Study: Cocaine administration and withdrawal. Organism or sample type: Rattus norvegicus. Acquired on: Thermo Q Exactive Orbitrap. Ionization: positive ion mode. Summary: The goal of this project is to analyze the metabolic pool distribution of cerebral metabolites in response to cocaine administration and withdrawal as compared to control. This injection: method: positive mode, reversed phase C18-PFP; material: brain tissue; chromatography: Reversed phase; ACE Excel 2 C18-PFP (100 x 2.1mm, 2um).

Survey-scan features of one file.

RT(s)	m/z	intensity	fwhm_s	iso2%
170	679.0	1.4e5	3	-
171	679.7	3.9e5	3	-
171	532.6	3.0e5	3	-
172	377.3	4.5e6	2	3
172	752.6	3.5e5	1	10
173	592.4	3.5e5	3	-
173	546.8	1.8e5	3	-
173	506.5	1.2e6	3	-
173	570.7	3.2e5	3	6
174	674.7	5.6e5	3	-
174	634.8	5.0e5	2	-
174	236.0	2.6e5	2	-
174	667.5	2.4e5	2	-
174	789.8	2.0e5	3	-
174	793.1	7.0e5	3	-
174	669.5	1.7e5	2	-
174	793.4	5.3e5	3	-
174	624.4	3.1e5	3	-
174	468.6	1.7e5	2	-
175	973.0	6.0e5	3	-
175	811.0	3.6e5	4	-
175	851.9	1.5e5	2	-
175	818.6	2.4e6	2	-
175	655.1	2.0e6	2	-
175	617.1	1.4e5	2	-
176	642.0	7.0e5	3	-
176	567.2	4.5e5	2	-
176	546.1	4.1e5	2	-
176	817.9	4.0e5	3	-
176	855.4	2.9e5	3	-
176	676.0	2.1e5	4	-
176	513.9	3.2e5	2	-
176	755.8	2.2e5	3	-
176	375.2	1.5e5	2	-
176	244.1	9.9e6	2	-
176	246.1	9.1e6	2	1
176	855.8	4.7e5	3	7
176	96.1	3.5e5	3	-
176	488.6	2.5e5	2	-
176	486.6	1.7e5	2	-
177	877.7	1.7e6	2	-
177	702.3	1.3e6	2	-
177	197.2	2.4e5	2	-
177	879.1	1.7e5	1	-
177	439.9	1.6e5	2	-
178	798.6	1.1e6	2	-
178	196.0	3.3e5	2	-
178	647.8	2.8e5	2	-
178	585.4	2.2e5	3	-
178	734.5	1.5e5	4	-
178	862.9	1.4e5	2	25
178	799.1	1.4e6	2	-
178	479.8	5.3e5	2	-
178	432.3	5.1e5	2	-
178	613.5	1.4e5	4	-
178	599.6	3.0e6	3	-
178	598.9	3.7e5	2	-
178	95.6	1.8e5	10	-
178	613.0	1.5e5	5	-
179	850.8	4.2e5	3	-
179	511.1	3.9e5	2	-
179	638.6	9.7e5	3	-
179	851.5	2.7e5	3	-
179	595.3	3.4e5	4	-
179	910.2	2.9e5	3	10
179	632.7	2.0e5	2	-
180	682.9	9.3e5	2	-
180	709.5	4.2e5	3	-
180	546.4	3.6e5	3	-
180	531.9	3.6e5	2	-
180	708.9	7.9e5	2	-
180	477.0	4.0e5	3	-
180	909.8	2.5e5	4	-
180	352.3	1.6e5	2	-
181	596.1	3.7e6	2	-
182	786.5	3.4e5	3	-
182	590.3	3.1e5	3	-
182	214.1	2.1e5	2	-
182	679.4	9.9e5	2	-
182	543.7	4.0e5	2	-
182	558.3	3.7e5	2	-
182	743.7	3.3e5	3	-
182	905.1	2.9e5	2	-
182	237.1	2.9e5	2	-
182	905.7	2.5e5	3	-
182	678.8	2.4e5	3	-
182	673.5	1.6e5	3	-
182	603.6	1.6e5	2	-
183	754.2	2.1e5	3	-
183	754.8	1.6e5	4	-
183	714.0	5.0e5	2	-
183	639.8	2.6e5	4	-
184	767.5	6.4e5	2	-
184	771.0	2.0e6	2	-
184	959.0	3.0e5	3	-
184	770.4	2.3e5	3	-
184	641.4	1.5e5	3	-
184	617.0	4.3e5	3	-
185	736.2	5.9e5	2	-
185	589.1	3.0e5	2	-
185	591.8	2.2e5	4	-
185	476.3	4.5e5	2	-
186	761.5	1.5e6	2	-
186	813.5	1.0e6	3	-
186	609.4	6.2e5	3	-
186	96.0	3.7e5	4	-
186	651.0	2.4e5	2	-
187	732.7	6.3e5	2	-
187	586.3	2.4e5	2	-
187	376.1	2.4e5	3	-
187	976.4	2.1e5	3	-
188	160.1	3.2e5	2	-
188	606.5	5.5e5	2	-
188	662.3	1.4e5	3	-
188	757.9	1.2e6	3	-
188	267.1	1.0e6	2	7
188	139.2	6.3e5	2	-
188	795.6	2.6e5	1	-
188	283.8	1.7e5	2	-
188	649.1	1.6e5	2	-
189	234.1	2.8e6	2	1
189	217.2	1.5e6	2	3
189	823.9	3.5e5	2	-
189	811.3	2.6e5	2	-
189	810.4	1.7e5	2	-
189	239.1	1.7e5	2	-
189	449.7	1.6e5	2	-
189	170.9	1.5e5	2	-
189	95.7	1.8e5	7	-
192	520.3	3.6e5	2	7
192	722.0	2.3e5	4	-
192	902.3	1.8e5	3	-
193	901.9	2.8e5	2	-
193	721.6	2.5e5	2	-
193	601.6	1.4e5	3	-
194	236.0	4.2e5	2	-
194	719.0	4.6e5	3	-
195	96.1	2.2e5	6	-
196	96.8	2.1e6	133	-
197	186.1	2.0e5	21	-
197	95.5	1.9e5	4	-
197	741.1	1.5e5	3	9
198	564.3	2.9e5	2	7
200	95.9	2.7e5	12	-
201	151.2	2.0e6	2	3
201	150.2	1.8e5	3	-
203	760.0	1.6e5	2	-
203	608.3	2.3e5	2	11
203	313.3	1.8e5	2	-
204	817.1	2.2e5	2	14
206	453.4	3.4e5	2	6
206	247.1	3.2e5	2	-
206	263.9	2.2e5	2	-
206	475.4	1.7e5	2	-
206	871.7	1.5e5	3	-
207	470.0	5.5e5	2	5
207	871.1	1.9e5	4	-
208	130.2	1.7e5	2	-
208	335.3	2.6e5	2	-
208	850.1	2.8e5	3	9
208	652.3	1.7e5	2	-
209	199.0	2.6e6	3	-
210	181.2	9.0e6	2	-
210	198.0	8.3e6	3	-
210	182.2	2.4e6	3	-
210	203.1	7.1e5	2	-
210	378.7	2.8e5	2	10
210	382.9	2.6e5	2	-
210	204.2	2.5e5	3	-
210	596.9	2.1e5	2	-
210	766.8	1.8e5	2	-
210	383.9	1.5e5	2	-
210	597.9	1.4e5	2	-
210	180.3	1.4e6	3	-
210	360.6	1.2e6	2	12
210	377.7	6.2e5	3	-
210	135.2	3.7e5	3	-
210	594.9	2.4e5	2	-
210	376.7	2.0e5	3	-
211	593.9	1.4e5	3	-
213	357.3	2.8e5	2	-
213	118.2	2.2e5	110	-
213	389.3	1.4e5	2	-
215	764.5	2.2e5	2	8
216	884.9	1.7e5	2	15
216	828.9	4.4e5	2	5
216	95.9	2.6e5	4	-
217	379.3	3.2e5	2	-
217	861.3	1.6e5	2	-
221	401.3	5.2e5	2	-
221	280.2	2.6e5	2	-
221	836.7	2.4e5	2	-
221	901.8	1.4e5	3	-
224	168.1	2.0e5	3	-
224	150.1	6.7e6	2	-
224	151.2	1.6e6	2	-
224	299.0	8.5e5	2	-
224	167.0	6.6e5	2	-
224	300.0	3.9e5	2	-
224	298.2	2.5e5	2	-
224	172.1	2.2e5	2	-
224	182.9	1.8e5	2	-
224	423.3	1.7e5	2	-
224	429.9	1.5e5	2	-
224	181.9	4.8e5	2	-
224	166.3	1.4e5	3	-
225	378.0	1.4e5	2	-
225	772.7	1.4e5	2	-
226	901.0	3.4e5	2	-
226	96.0	3.5e5	9	-
226	180.1	7.7e5	2	-
226	163.2	2.6e5	2	-
227	445.4	3.2e5	2	-
229	171.2	2.1e6	3	-
229	243.2	4.7e5	2	-
229	929.9	4.6e5	2	-
229	341.0	2.2e5	2	8
230	930.5	2.6e5	3	-
230	744.4	1.5e5	3	-
230	467.4	3.4e5	2	-
233	489.4	2.6e5	2	-
233	319.0	8.3e5	2	-
233	603.0	7.8e5	2	-
233	301.2	6.3e5	2	-
233	604.0	6.2e5	2	17
233	318.3	4.8e5	2	-
233	320.0	4.6e5	2	9
233	302.2	4.2e5	2	9
233	300.3	2.1e5	2	-
233	626.0	1.4e5	2	-
234	196.1	3.1e5	3	-
236	511.5	2.8e5	2	-
236	147.1	1.4e5	6	-
236	913.0	3.0e5	2	-
237	212.0	2.3e5	2	-
237	912.4	2.1e5	3	-
237	306.2	1.4e5	2	13
238	533.4	2.4e5	2	-
239	220.0	2.3e5	2	-
240	366.3	9.9e5	2	4
242	768.3	1.8e5	2	-
243	577.4	1.9e5	2	-
245	599.5	2.1e5	2	-
245	948.4	1.4e5	2	-
246	621.6	2.1e5	3	-
247	212.0	7.4e5	2	5
247	139.2	3.4e5	3	-
247	195.2	2.4e5	3	-
248	643.6	1.6e5	2	-
249	95.6	1.4e5	3	-
250	665.5	1.4e5	2	-
251	96.1	2.9e5	6	-
252	464.5	1.9e5	2	-
252	939.3	2.0e5	2	-
253	933.9	2.3e5	2	23
254	479.1	1.6e5	2	-
254	999.5	1.7e5	2	-
255	493.9	2.5e5	1	-
256	508.6	2.4e5	1	-
257	917.1	2.5e5	2	-
257	972.2	4.6e5	3	-
257	523.3	2.3e5	2	-
257	979.2	1.9e5	2	-
258	977.7	5.1e5	2	-
258	966.3	3.1e5	2	-
258	979.8	2.5e5	2	17
258	972.7	2.4e5	3	-
259	538.0	2.4e5	2	-
259	198.1	2.0e5	3	-
260	552.6	2.8e5	2	-
260	394.3	1.4e5	2	11
261	567.3	3.0e5	2	-
263	581.9	2.3e5	2	-
264	909.1	1.9e5	3	-
264	920.7	1.6e5	3	-
264	914.6	1.9e5	1	-
265	611.3	1.9e5	2	-
266	625.9	1.8e5	1	-
266	982.6	1.5e5	6	-
267	982.2	1.8e5	2	-
267	971.1	1.6e5	2	17
270	809.3	1.7e5	3	-
270	797.9	2.2e5	2	-
270	242.0	2.5e6	2	6
270	225.2	9.0e5	2	-
270	838.9	1.4e5	2	-
271	256.0	2.6e5	3	-
271	256.8	2.2e5	2	-
272	226.1	1.3e6	2	-
272	209.2	4.3e5	2	-
272	227.1	4.2e5	2	-
272	199.2	4.0e5	2	-
272	322.3	4.1e5	2	5
276	408.3	1.0e6	2	5
280	95.5	1.8e5	7	-
283	95.8	2.2e5	4	-
284	256.0	4.8e5	2	9
284	239.2	2.3e5	2	-
285	158.2	7.4e5	2	-
286	396.0	2.1e5	2	-
288	279.2	2.8e5	2	-
289	95.5	2.0e5	7	-
290	991.8	2.3e5	2	-
290	936.2	1.9e5	3	-
290	963.9	1.5e5	3	-
291	914.8	1.9e5	2	7
293	225.2	5.8e5	2	-
293	186.3	3.0e5	2	-
296	95.9	1.8e5	3	-
296	374.4	1.5e5	5	-
296	374.8	1.7e5	2	-
298	209.2	6.7e5	2	-
300	468.2	4.7e5	2	-
300	473.4	1.7e5	2	-
302	95.9	2.7e5	2	-
304	330.1	2.0e5	2	-
305	306.2	6.6e6	2	2
305	289.0	1.4e6	2	3
305	311.3	6.5e5	2	-
305	145.1	1.8e5	3	-
305	288.4	3.4e5	2	-
307	540.2	4.0e5	1	9
307	341.9	3.5e5	2	-
308	277.9	2.2e5	2	-
308	283.2	1.6e5	2	-
308	229.2	1.4e5	2	-
308	246.1	2.4e5	2	-
308	164.9	1.6e5	18	-
309	198.9	2.0e5	18	-
309	354.3	1.5e5	2	13
309	260.1	1.4e5	2	-
310	324.4	3.1e6	1	3
310	323.5	5.3e5	1	-
310	346.3	2.9e5	2	-
310	647.1	2.0e5	2	-
311	332.1	4.5e5	2	-
311	337.2	2.7e5	2	-
312	87.1	4.6e5	28	-
312	612.3	2.1e5	2	12
312	426.2	1.8e5	1	-
312	342.0	1.4e5	1	-
314	284.0	1.6e5	2	-
315	378.2	1.2e7	2	3
315	361.1	4.6e6	2	2
315	329.9	3.1e5	2	27
315	313.1	1.6e5	2	-
315	289.2	1.5e5	2	-
316	383.4	1.7e6	2	4
316	279.1	3.4e5	3	-
316	334.1	2.2e5	2	-
316	272.0	1.7e5	2	-
316	301.2	1.6e5	3	-
319	340.1	1.4e5	2	-
320	290.1	1.5e5	4	14
320	666.1	2.9e5	5	22
323	542.4	3.9e5	2	9
323	500.2	2.6e5	2	-
323	450.2	1.9e7	2	5
323	433.1	6.1e6	2	4
323	455.4	4.1e6	2	4
323	492.1	1.6e5	2	-
325	368.2	2.6e5	2	-
326	494.4	3.3e5	2	12
326	318.1	1.6e5	2	-
326	316.1	1.6e5	2	-
326	714.3	4.1e5	2	14
326	719.5	1.7e5	2	-
327	199.0	1.5e5	5	-
327	544.4	3.1e5	2	-
328	502.3	2.1e5	2	-
328	394.2	1.3e6	2	4
328	520.5	6.4e5	2	-
328	478.3	4.6e5	2	-
328	399.4	4.3e5	2	-
328	500.4	1.6e5	2	-
329	522.3	1.8e7	2	6
329	527.5	5.0e6	2	5
329	505.2	3.7e6	2	6
329	504.6	4.5e5	3	-
329	605.6	1.8e5	2	-
329	564.1	1.8e5	2	-
330	370.2	1.0e6	2	-
330	375.4	2.8e5	2	-
332	346.1	8.6e5	2	6
332	351.3	2.6e5	2	-
332	642.3	2.6e5	2	12
332	496.4	2.6e5	2	-
332	420.2	1.8e5	2	-
332	425.4	1.4e5	2	19
334	396.1	1.9e6	2	4
334	401.4	6.1e5	2	6
334	778.1	3.0e5	2	-
334	379.3	2.4e5	2	-
334	522.5	1.3e6	2	7
334	480.3	7.0e5	2	6
334	544.4	2.4e5	2	-
334	502.3	2.0e5	2	-
335	594.3	1.1e7	2	7
335	599.5	3.4e6	2	9
335	577.2	1.7e6	2	9
